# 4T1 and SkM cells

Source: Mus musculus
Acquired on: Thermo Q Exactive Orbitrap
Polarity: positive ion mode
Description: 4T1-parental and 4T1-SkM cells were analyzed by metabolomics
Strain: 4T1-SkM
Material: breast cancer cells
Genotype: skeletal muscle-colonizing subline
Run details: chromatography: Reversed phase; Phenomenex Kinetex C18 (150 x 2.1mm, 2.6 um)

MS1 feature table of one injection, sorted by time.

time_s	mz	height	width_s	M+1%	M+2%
177	172.103	5.5e3	88	-	-
177	93.057	6.0e3	34	-	-
177	422.347	5.9e3	11	-	-
177	86.060	5.7e3	74	-	-
177	337.143	2.5e3	16	-	-
177	369.428	2.0e3	6	-	-
177	414.215	1.8e3	4	-	-
177	106.052	1.6e3	4	-	-
177	446.887	1.6e3	9	-	-
178	171.094	3.1e3	8	-	-
178	215.125	1.8e3	24	-	-
178	133.033	5.9e3	4	-	-
178	303.178	2.2e3	8	-	-
178	291.193	2.1e3	3	-	-
178	87.092	1.8e3	9	-	-
178	171.076	1.7e3	16	-	-
178	194.117	1.7e3	2	-	-
178	364.357	1.6e3	18	-	-
179	90.507	4.9e3	5	-	-
179	114.893	4.8e3	3	-	-
179	225.196	3.4e3	25	-	-
179	230.248	1.8e3	8	-	-
179	426.822	1.8e3	3	-	-
179	794.568	1.8e3	5	-	-
179	354.318	8.0e3	18	-	-
179	453.167	3.5e3	9	-	-
179	98.071	3.4e3	11	-	-
179	301.141	2.3e3	24	-	-
179	130.123	2.0e3	9	-	-
179	250.159	2.0e3	3	-	-
179	336.326	2.0e3	11	-	-
179	122.060	1.9e3	9	-	-
179	140.996	1.8e3	3	-	-
179	107.967	1.7e3	8	-	-
179	139.915	1.6e3	12	-	-
180	123.972	1.7e3	8	-	-
180	178.035	1.7e3	10	-	-
180	112.519	2.6e3	3	-	-
180	283.263	1.7e3	8	-	-
181	462.861	1.8e3	10	-	-
181	213.983	1.7e3	6	-	-
181	179.093	1.2e4	2	-	-
181	94.053	5.4e3	13	-	-
181	112.063	4.2e3	5	-	-
181	140.082	3.8e3	6	-	-
181	149.082	2.4e3	7	-	-
182	384.347	5.1e3	3	-	-
182	457.276	4.8e3	19	-	-
182	98.919	3.4e3	8	-	-
182	328.321	2.6e3	2	-	-
182	210.087	2.3e3	55	-	-
182	260.897	2.0e3	8	-	-
182	165.139	2.0e3	7	-	-
182	114.128	1.9e3	7	-	-
182	126.093	1.9e3	7	-	-
182	127.123	2.7e3	17	-	-
183	355.321	2.2e3	15	-	-
183	112.519	2.0e3	6	-	-
183	151.087	1.8e3	4	-	-
183	409.183	5.0e4	3	19	18
183	100.063	5.0e4	4	-	-
183	85.040	4.1e4	3	-	-
183	172.115	1.3e4	3	-	-
183	103.095	1.3e4	26	-	-
183	258.899	9.9e3	15	-	-
183	131.162	3.7e3	8	-	-
183	144.102	2.5e3	15	-	-
183	240.232	2.4e3	28	-	-
183	127.050	2.1e3	14	-	-
183	83.085	1.6e3	5	-	-
184	310.310	1.1e4	4	-	-
184	471.105	5.9e3	4	-	-
184	195.123	4.5e3	51	-	-
184	90.507	4.4e3	6	-	-
184	473.102	3.7e3	3	-	-
184	443.334	2.3e3	13	-	-
184	168.077	2.3e3	46	-	-
184	259.151	2.2e3	7	-	-
184	276.871	2.0e3	10	-	-
184	478.835	2.0e3	17	-	-
184	482.404	1.7e3	5	-	-
184	239.149	1.7e3	9	-	-
184	102.077	1.7e3	16	-	-
184	335.298	2.6e4	12	-	-
184	335.198	3.8e3	17	-	-
184	137.025	3.2e3	17	-	-
184	134.530	2.6e3	10	-	-
184	317.115	2.2e3	16	-	-
184	192.138	2.1e3	12	-	-
184	419.315	2.0e3	4	-	-
184	126.093	2.0e3	7	-	-
184	340.348	1.9e3	32	-	-
184	124.039	1.7e3	4	-	-
184	186.091	1.7e3	4	-	-
185	159.157	1.1e4	87	-	-
185	358.834	2.3e3	5	-	-
185	186.185	2.2e3	7	-	-
185	227.175	8.7e3	2	-	-
185	184.112	7.1e3	68	-	-
185	453.343	2.6e3	5	-	-
